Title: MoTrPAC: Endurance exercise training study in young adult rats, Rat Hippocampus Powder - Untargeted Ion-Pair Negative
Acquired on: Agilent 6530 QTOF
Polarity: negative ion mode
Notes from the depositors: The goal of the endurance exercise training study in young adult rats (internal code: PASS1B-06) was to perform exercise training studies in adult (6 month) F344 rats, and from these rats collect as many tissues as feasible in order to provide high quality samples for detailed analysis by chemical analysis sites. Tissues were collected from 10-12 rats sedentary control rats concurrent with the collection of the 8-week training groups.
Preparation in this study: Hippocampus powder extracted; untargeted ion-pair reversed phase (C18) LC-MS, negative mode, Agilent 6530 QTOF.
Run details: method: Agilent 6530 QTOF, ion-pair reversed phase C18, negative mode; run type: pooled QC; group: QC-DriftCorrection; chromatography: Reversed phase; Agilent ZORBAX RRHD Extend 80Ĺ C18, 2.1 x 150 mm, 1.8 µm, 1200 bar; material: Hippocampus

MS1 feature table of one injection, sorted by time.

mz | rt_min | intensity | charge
1130.955 | 6.72 | 1.3e3 | -
570.956 | 6.72 | 1.2e3 | -
994.987 | 6.72 | 1.1e3 | -
1128.955 | 6.72 | 1.0e3 | -
1056.919 | 6.72 | 1.0e3 | -
962.960 | 6.72 | 1.0e3 | -
1132.976 | 6.72 | 9.9e2 | -
1112.987 | 6.74 | 4.1e3 | 1
552.984 | 6.74 | 4.0e3 | -
1016.967 | 6.74 | 3.7e3 | 1
897.008 | 6.74 | 3.6e3 | 1
78.960 | 6.74 | 3.2e3 | -
940.973 | 6.74 | 3.1e3 | 1
1038.947 | 6.74 | 3.1e3 | -
1119.001 | 6.74 | 2.4e3 | -
946.990 | 6.74 | 2.2e3 | -
440.992 | 6.74 | 2.0e3 | -
1134.969 | 6.74 | 1.9e3 | -
574.966 | 6.74 | 1.8e3 | -
1001.002 | 6.74 | 1.8e3 | -
768.961 | 6.74 | 1.8e3 | -
1110.996 | 6.74 | 1.7e3 | -
1069.021 | 6.74 | 1.5e3 | -
650.962 | 6.74 | 1.5e3 | -
948.948 | 6.74 | 1.3e3 | -
471.001 | 6.74 | 1.3e3 | -
970.928 | 6.74 | 1.2e3 | -
1120.965 | 6.74 | 1.1e3 | 1
723.004 | 6.74 | 9.9e2 | -
850.970 | 6.75 | 3.3e3 | -
1044.967 | 6.75 | 1.8e3 | -
866.936 | 6.75 | 1.6e3 | -
678.959 | 6.77 | 1.9e3 | -
872.952 | 6.77 | 1.9e3 | -
477.015 | 6.77 | 1.5e3 | -
1060.931 | 6.77 | 1.4e3 | -
350.978 | 6.77 | 1.0e3 | -
1140.984 | 6.77 | 1.0e3 | -
482.101 | 6.79 | 4.3e3 | -
389.098 | 6.79 | 2.5e3 | -
1051.948 | 6.79 | 1.9e3 | -
654.115 | 6.79 | 1.4e3 | -
507.000 | 6.79 | 1.3e3 | -
676.096 | 6.79 | 1.0e3 | -
1054.058 | 6.80 | 1.9e3 | -
1076.041 | 6.80 | 1.8e3 | -
814.026 | 6.80 | 1.7e3 | -
860.062 | 6.80 | 1.7e3 | -
882.047 | 6.80 | 1.6e3 | -
1061.083 | 6.80 | 1.2e3 | -
1002.004 | 6.80 | 1.1e3 | -
694.067 | 6.82 | 4.4e3 | -
844.100 | 6.82 | 4.4e3 | -
516.039 | 6.82 | 4.2e3 | -
1173.165 | 6.82 | 4.2e3 | 1
995.133 | 6.82 | 4.1e3 | 1
1099.126 | 6.82 | 3.8e3 | 1
1039.098 | 6.82 | 3.2e3 | -
448.072 | 6.82 | 3.1e3 | -
688.053 | 6.82 | 3.1e3 | -
851.118 | 6.82 | 3.1e3 | -
792.044 | 6.82 | 3.1e3 | -
943.081 | 6.82 | 2.8e3 | -
1195.143 | 6.82 | 2.7e3 | 1
1115.095 | 6.82 | 2.3e3 | -
949.094 | 6.82 | 2.2e3 | -
1121.109 | 6.82 | 2.1e3 | -
921.097 | 6.82 | 2.0e3 | -
863.075 | 6.82 | 1.8e3 | -
760.098 | 6.82 | 1.7e3 | -
1035.086 | 6.82 | 1.6e3 | -
318.076 | 6.82 | 1.0e3 | -
1158.201 | 6.84 | 4.4e3 | 1
905.131 | 6.84 | 3.7e3 | 1
841.093 | 6.84 | 2.9e3 | 1
580.121 | 6.84 | 2.0e3 | -
1192.144 | 6.84 | 1.9e3 | -
895.170 | 6.84 | 1.8e3 | -
300.049 | 6.84 | 1.8e3 | -
679.106 | 6.84 | 1.6e3 | -
588.089 | 6.84 | 1.6e3 | -
486.048 | 6.84 | 1.5e3 | -
771.067 | 6.84 | 1.5e3 | -
853.084 | 6.84 | 1.4e3 | -
1194.136 | 6.84 | 1.4e3 | -
609.134 | 6.84 | 1.2e3 | -
530.078 | 6.84 | 1.2e3 | -
1118.103 | 6.84 | 1.1e3 | -
801.125 | 6.84 | 9.9e2 | -
1170.782 | 6.85 | 4.3e3 | 2
749.088 | 6.85 | 3.8e3 | 1
986.189 | 6.85 | 3.5e3 | 1
1114.239 | 6.85 | 3.1e3 | 1
1170.160 | 6.85 | 3.1e3 | 1
1159.795 | 6.85 | 2.8e3 | 2
1130.204 | 6.85 | 2.8e3 | -
128.036 | 6.85 | 2.1e3 | -
691.064 | 6.85 | 2.0e3 | -
1189.758 | 6.85 | 2.0e3 | 1
1181.772 | 6.85 | 1.7e3 | 2
1092.255 | 6.85 | 1.7e3 | 2
1141.249 | 6.85 | 1.5e3 | -
1020.130 | 6.85 | 1.5e3 | -
666.073 | 6.85 | 1.4e3 | -
1163.225 | 6.85 | 1.4e3 | -
1103.243 | 6.85 | 1.3e3 | 2
738.046 | 6.85 | 1.2e3 | -
1193.748 | 6.85 | 1.1e3 | -
767.056 | 6.85 | 9.9e2 | -
1040.202 | 6.87 | 3.0e3 | 1
1073.785 | 6.87 | 2.9e3 | 2
254.079 | 6.87 | 2.5e3 | -
1122.768 | 6.87 | 2.4e3 | 2
288.067 | 6.87 | 2.3e3 | -
1133.757 | 6.87 | 2.3e3 | 2
143.047 | 6.87 | 2.1e3 | -
1084.773 | 6.87 | 1.8e3 | 2
741.041 | 6.87 | 1.7e3 | -
1152.747 | 6.87 | 1.6e3 | -
920.244 | 6.87 | 1.5e3 | -
739.039 | 6.87 | 1.4e3 | -
611.144 | 6.87 | 1.2e3 | -
228.100 | 6.87 | 1.1e3 | -
1183.761 | 6.87 | 1.1e3 | -
1178.763 | 6.87 | 1.1e3 | -
1114.732 | 6.87 | 1.0e3 | -
498.103 | 6.89 | 2.6e3 | -
191.020 | 6.89 | 2.0e3 | -
805.141 | 6.89 | 1.8e3 | -
508.103 | 6.89 | 1.6e3 | -
785.172 | 6.89 | 1.0e3 | -
1037.198 | 6.90 | 3.3e3 | 1
1098.180 | 6.90 | 3.3e3 | -
1092.166 | 6.90 | 3.0e3 | -
1190.252 | 6.90 | 2.1e3 | -
473.991 | 6.90 | 1.7e3 | -
935.114 | 6.90 | 1.7e3 | -
1114.152 | 6.90 | 1.7e3 | -
1059.174 | 6.90 | 1.6e3 | -
1140.775 | 6.90 | 1.6e3 | -
361.997 | 6.90 | 1.4e3 | -
1054.216 | 6.90 | 1.2e3 | -
516.045 | 6.90 | 1.0e3 | -
1136.130 | 6.90 | 9.7e2 | -
747.134 | 6.92 | 3.9e3 | -
730.112 | 6.92 | 2.8e3 | -
936.199 | 6.92 | 2.3e3 | -
883.083 | 6.92 | 2.0e3 | -
1188.190 | 6.92 | 1.6e3 | 1
1039.108 | 6.92 | 1.6e3 | -
1190.167 | 6.92 | 1.6e3 | -
621.149 | 6.92 | 1.4e3 | -
732.023 | 6.92 | 1.3e3 | -
1132.129 | 6.92 | 1.3e3 | -
861.076 | 6.92 | 1.3e3 | -
807.065 | 6.92 | 1.3e3 | -
864.082 | 6.92 | 1.2e3 | -
650.019 | 6.92 | 1.2e3 | -
338.067 | 6.92 | 1.1e3 | -
941.129 | 6.94 | 4.3e3 | 1
612.065 | 6.94 | 3.3e3 | -
1070.181 | 6.94 | 2.8e3 | 1
957.098 | 6.94 | 2.6e3 | -
875.090 | 6.94 | 1.8e3 | -
791.100 | 6.94 | 1.8e3 | -
979.084 | 6.94 | 1.8e3 | -
1100.163 | 6.94 | 1.6e3 | -
667.127 | 6.94 | 1.3e3 | -
940.021 | 6.94 | 1.2e3 | -
463.033 | 6.94 | 1.2e3 | -
897.076 | 6.95 | 4.2e3 | 1
568.010 | 6.95 | 4.0e3 | -
552.043 | 6.95 | 3.6e3 | -
785.085 | 6.95 | 2.8e3 | -
634.047 | 6.95 | 2.7e3 | -
617.184 | 6.95 | 2.4e3 | -
680.002 | 6.95 | 2.4e3 | -
178.884 | 6.95 | 2.3e3 | -
448.112 | 6.95 | 2.3e3 | -
963.112 | 6.95 | 2.1e3 | 1
1001.067 | 6.95 | 2.1e3 | 1
1031.050 | 6.95 | 2.1e3 | -
753.182 | 6.95 | 1.8e3 | -
442.050 | 6.95 | 1.7e3 | -
919.060 | 6.95 | 1.7e3 | -
316.099 | 6.95 | 1.5e3 | -
803.057 | 6.95 | 1.5e3 | -
288.120 | 6.95 | 1.5e3 | -
799.961 | 6.95 | 1.4e3 | -
880.017 | 6.95 | 1.4e3 | -
1143.042 | 6.95 | 1.3e3 | -
135.030 | 6.95 | 1.3e3 | -
806.056 | 6.95 | 1.2e3 | -
1069.089 | 6.95 | 1.2e3 | -
325.991 | 6.95 | 1.2e3 | -
943.114 | 6.95 | 1.2e3 | -
915.046 | 6.95 | 1.1e3 | -
1056.164 | 6.95 | 1.1e3 | -
356.952 | 6.95 | 9.8e2 | -
446.098 | 6.97 | 4.2e3 | -
456.018 | 6.97 | 3.0e3 | -
746.040 | 6.97 | 2.9e3 | -
1015.089 | 6.97 | 2.9e3 | 1
672.002 | 6.97 | 2.1e3 | -
629.116 | 6.97 | 2.1e3 | -
995.047 | 6.97 | 2.0e3 | -
701.985 | 6.97 | 1.9e3 | -
937.030 | 6.97 | 1.8e3 | -
484.913 | 6.97 | 1.6e3 | -
498.058 | 6.97 | 1.5e3 | -
490.931 | 6.97 | 1.5e3 | -
813.976 | 6.97 | 1.4e3 | -
553.995 | 6.97 | 1.2e3 | -
947.951 | 6.97 | 1.1e3 | -
903.094 | 6.99 | 3.6e3 | 1
441.054 | 6.99 | 2.8e3 | -
589.993 | 6.99 | 2.4e3 | -
110.986 | 6.99 | 2.4e3 | -
1149.064 | 6.99 | 2.2e3 | -
560.009 | 6.99 | 1.9e3 | -
708.004 | 6.99 | 1.8e3 | -
1009.065 | 6.99 | 1.7e3 | -
762.008 | 6.99 | 1.4e3 | -
1113.060 | 6.99 | 1.3e3 | -
1091.075 | 6.99 | 1.3e3 | -
865.998 | 6.99 | 1.2e3 | -
665.987 | 6.99 | 1.2e3 | -
917.975 | 6.99 | 1.0e3 | -
731.115 | 6.99 | 1.0e3 | -
506.894 | 6.99 | 9.6e2 | -
819.998 | 7.00 | 2.2e3 | -
538.025 | 7.00 | 2.1e3 | -
865.159 | 7.00 | 1.7e3 | -
378.934 | 7.00 | 1.6e3 | -
805.982 | 7.00 | 1.5e3 | -
889.075 | 7.00 | 1.5e3 | -
1129.024 | 7.00 | 1.3e3 | -
841.980 | 7.00 | 1.2e3 | -
827.961 | 7.00 | 1.2e3 | -
1133.117 | 7.00 | 1.1e3 | -
768.028 | 7.00 | 1.0e3 | -
478.001 | 7.00 | 1.0e3 | -
596.902 | 7.00 | 9.8e2 | -
902.007 | 7.00 | 9.8e2 | -
596.008 | 7.02 | 2.0e3 | -
1037.067 | 7.02 | 1.8e3 | -
887.145 | 7.02 | 1.5e3 | -
692.054 | 7.02 | 1.4e3 | 1
341.004 | 7.02 | 1.4e3 | -
244.960 | 7.02 | 1.4e3 | -
1053.038 | 7.02 | 1.3e3 | -
1135.044 | 7.02 | 1.2e3 | -
1032.995 | 7.02 | 1.2e3 | -
350.041 | 7.02 | 1.2e3 | -
805.050 | 7.02 | 1.1e3 | -
693.986 | 7.02 | 1.0e3 | -
933.935 | 7.04 | 1.3e3 | -
938.028 | 7.04 | 1.3e3 | 1
550.112 | 7.05 | 3.4e3 | -
1037.933 | 7.05 | 1.6e3 | -
939.957 | 7.05 | 1.2e3 | -
723.969 | 7.05 | 1.1e3 | -
572.093 | 7.07 | 1.3e3 | -
191.019 | 7.07 | 1.3e3 | -
821.943 | 7.07 | 1.2e3 | -
646.894 | 7.07 | 1.0e3 | -
362.987 | 7.07 | 9.9e2 | -
608.954 | 7.09 | 1.5e3 | -
672.259 | 7.12 | 1.9e3 | -
1050.020 | 7.12 | 1.2e3 | -
1028.033 | 7.12 | 1.1e3 | -
146.966 | 7.12 | 9.6e2 | -
210.911 | 7.14 | 3.2e3 | -
914.102 | 7.14 | 2.3e3 | -
96.970 | 7.14 | 2.2e3 | -
812.041 | 7.14 | 1.9e3 | -
991.166 | 7.14 | 1.7e3 | -
1042.042 | 7.14 | 1.1e3 | -
229.012 | 7.15 | 4.0e3 | -
906.137 | 7.15 | 3.4e3 | 1
328.937 | 7.15 | 2.7e3 | -
832.102 | 7.15 | 2.6e3 | -
820.088 | 7.15 | 2.1e3 | -
908.075 | 7.15 | 1.8e3 | -
864.124 | 7.15 | 1.5e3 | -
916.039 | 7.15 | 1.4e3 | -
459.029 | 7.15 | 1.3e3 | -
1086.135 | 7.15 | 1.2e3 | 1
577.033 | 7.15 | 1.1e3 | -
1005.650 | 7.17 | 4.2e3 | -
601.077 | 7.17 | 2.9e3 | -
468.129 | 7.17 | 2.9e3 | -
894.050 | 7.17 | 2.5e3 | 1
982.151 | 7.17 | 2.4e3 | 1
652.046 | 7.17 | 2.4e3 | -
1131.236 | 7.17 | 1.2e3 | -
1071.633 | 7.17 | 1.1e3 | 2
1012.630 | 7.19 | 2.9e3 | 2
663.606 | 7.19 | 1.6e3 | -
721.052 | 7.19 | 1.2e3 | -
809.154 | 7.19 | 1.2e3 | -
902.089 | 7.19 | 9.8e2 | -
612.573 | 7.19 | 9.7e2 | -
698.078 | 7.20 | 4.0e3 | 1
638.025 | 7.20 | 3.8e3 | -
720.052 | 7.20 | 3.2e3 | 1
818.056 | 7.20 | 2.7e3 | -
951.605 | 7.20 | 1.3e3 | -
730.088 | 7.20 | 1.3e3 | -
319.044 | 7.20 | 1.0e3 | -
576.030 | 7.22 | 3.3e3 | -
726.099 | 7.22 | 2.4e3 | 1
1064.624 | 7.22 | 2.1e3 | 2
196.028 | 7.22 | 1.9e3 | -
954.614 | 7.22 | 1.8e3 | 2
59.015 | 7.22 | 1.7e3 | -
1006.152 | 7.22 | 1.5e3 | -
603.049 | 7.22 | 1.5e3 | -
1023.621 | 7.22 | 1.3e3 | -
880.033 | 7.22 | 1.2e3 | -
1131.616 | 7.22 | 1.1e3 | 2
408.012 | 7.22 | 1.1e3 | -
976.046 | 7.22 | 1.1e3 | -
1083.124 | 7.22 | 1.1e3 | -
943.621 | 7.22 | 9.8e2 | -
1015.640 | 7.24 | 2.9e3 | 2
726.041 | 7.24 | 1.9e3 | 1
802.023 | 7.24 | 1.8e3 | -
952.139 | 7.24 | 1.7e3 | 1
800.024 | 7.24 | 1.3e3 | -
655.996 | 7.24 | 1.3e3 | -
766.085 | 7.24 | 1.2e3 | -
660.013 | 7.24 | 1.1e3 | -
842.071 | 7.25 | 1.5e3 | -
826.107 | 7.25 | 1.4e3 | -
1155.182 | 7.25 | 1.2e3 | -
146.046 | 7.25 | 1.1e3 | -
1177.160 | 7.25 | 1.1e3 | 2
508.109 | 7.27 | 1.8e3 | -
823.625 | 7.27 | 1.5e3 | -
1141.106 | 7.27 | 1.0e3 | -
639.021 | 7.27 | 1.0e3 | -
322.044 | 7.29 | 4.2e3 | -
1029.112 | 7.29 | 2.4e3 | -
1105.106 | 7.29 | 2.3e3 | 1
692.112 | 7.29 | 1.8e3 | -
1092.106 | 7.29 | 1.1e3 | -
566.106 | 7.30 | 1.3e3 | -
502.016 | 7.30 | 1.1e3 | -
645.096 | 7.32 | 4.2e3 | 1
259.023 | 7.32 | 3.9e3 | -
1040.038 | 7.32 | 2.9e3 | 1
1127.092 | 7.32 | 1.8e3 | 1
957.970 | 7.32 | 1.3e3 | -
61.990 | 7.34 | 3.0e3 | -
1023.100 | 7.34 | 2.3e3 | -
1033.988 | 7.34 | 2.2e3 | 1
519.051 | 7.34 | 2.1e3 | -
960.075 | 7.34 | 1.4e3 | -
667.075 | 7.34 | 1.3e3 | -
1042.085 | 7.34 | 1.1e3 | -
426.030 | 7.34 | 1.0e3 | -
604.054 | 7.35 | 2.5e3 | -
1064.066 | 7.35 | 1.7e3 | -
966.093 | 7.35 | 1.4e3 | 1
1052.948 | 7.37 | 1.0e3 | -
119.947 | 7.39 | 1.5e3 | -
381.009 | 7.39 | 1.2e3 | -
480.984 | 7.39 | 1.0e3 | -
504.999 | 7.40 | 1.9e3 | -
132.923 | 7.40 | 1.5e3 | -
422.999 | 7.40 | 1.2e3 | -
171.987 | 7.40 | 1.1e3 | -
522.965 | 7.40 | 1.0e3 | -
587.001 | 7.40 | 9.6e2 | -
463.013 | 7.42 | 1.5e3 | -
914.102 | 7.44 | 1.3e3 | -
229.011 | 7.47 | 3.3e3 | -
552.064 | 7.47 | 1.5e3 | -
465.000 | 7.47 | 1.4e3 | -
103.004 | 7.49 | 3.5e3 | -
1024.008 | 7.49 | 3.3e3 | 1
732.998 | 7.49 | 1.1e3 | -
481.004 | 7.50 | 2.9e3 | -
600.974 | 7.50 | 1.8e3 | -
1008.007 | 7.50 | 1.6e3 | 1
87.010 | 7.52 | 1.7e3 | -
281.080 | 7.52 | 1.2e3 | -
584.985 | 7.52 | 1.0e3 | -
350.110 | 7.54 | 2.0e3 | -
580.126 | 7.54 | 1.5e3 | -
590.998 | 7.54 | 1.5e3 | -
572.092 | 7.54 | 9.9e2 | -
187.981 | 7.55 | 2.4e3 | -
511.020 | 7.57 | 1.4e3 | -
602.106 | 7.57 | 1.1e3 | -
564.991 | 7.57 | 9.7e2 | -
346.297 | 7.60 | 1.2e3 | -
141.017 | 7.60 | 1.2e3 | -
480.996 | 7.60 | 1.0e3 | -
